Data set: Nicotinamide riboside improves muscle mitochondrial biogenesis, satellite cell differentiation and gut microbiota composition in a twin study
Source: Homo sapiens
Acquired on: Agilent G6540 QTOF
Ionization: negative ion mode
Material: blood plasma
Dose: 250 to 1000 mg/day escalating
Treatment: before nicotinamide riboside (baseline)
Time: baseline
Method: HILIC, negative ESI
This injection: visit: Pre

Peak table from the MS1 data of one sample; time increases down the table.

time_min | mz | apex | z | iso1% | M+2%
9.90 | 318.981 | 9.2e2 | - | - | -
9.90 | 458.993 | 8.1e2 | - | - | -
9.91 | 294.984 | 1.1e3 | - | - | -
9.91 | 322.994 | 9.5e2 | - | - | -
9.92 | 533.003 | 9.2e2 | - | - | -
9.92 | 540.991 | 9.0e2 | - | - | -
9.93 | 488.991 | 1.0e3 | - | - | -
9.93 | 350.993 | 9.4e2 | - | - | -
9.94 | 418.992 | 8.6e2 | - | - | -
9.94 | 590.995 | 8.3e2 | - | - | -
9.94 | 478.996 | 8.0e2 | - | - | -
9.96 | 434.991 | 9.9e2 | - | - | -
9.96 | 268.988 | 9.0e2 | - | - | -
9.97 | 466.993 | 9.0e2 | - | - | -
9.97 | 365.002 | 8.1e2 | - | - | -
9.98 | 388.994 | 9.4e2 | - | - | -
9.98 | 314.992 | 8.7e2 | - | - | -
9.98 | 342.989 | 8.2e2 | - | - | -
9.98 | 584.995 | 7.9e2 | - | - | -
9.99 | 446.992 | 8.2e2 | - | - | -
9.99 | 791.005 | 8.0e2 | - | - | -
10.01 | 677.000 | 8.0e2 | - | - | -
10.01 | 286.996 | 8.0e2 | - | - | -
10.05 | 504.998 | 9.8e2 | - | - | -
10.05 | 390.999 | 9.3e2 | - | - | -
10.06 | 374.991 | 1.2e3 | - | - | -
10.06 | 486.999 | 9.6e2 | - | - | -
10.06 | 472.997 | 9.5e2 | - | - | -
10.06 | 259.000 | 9.0e2 | - | - | -
10.06 | 356.993 | 8.2e2 | - | - | -
10.07 | 423.003 | 9.5e2 | - | - | -
10.07 | 437.001 | 8.2e2 | - | - | -
10.08 | 556.998 | 8.1e2 | - | - | -
10.09 | 400.990 | 1.0e3 | - | - | -
10.09 | 508.996 | 9.3e2 | - | - | -
10.09 | 490.996 | 8.4e2 | - | - | -
10.09 | 340.998 | 8.1e2 | - | - | -
10.11 | 280.986 | 9.0e2 | - | - | -
10.12 | 384.996 | 8.5e2 | - | - | -
10.12 | 418.992 | 8.4e2 | - | - | -
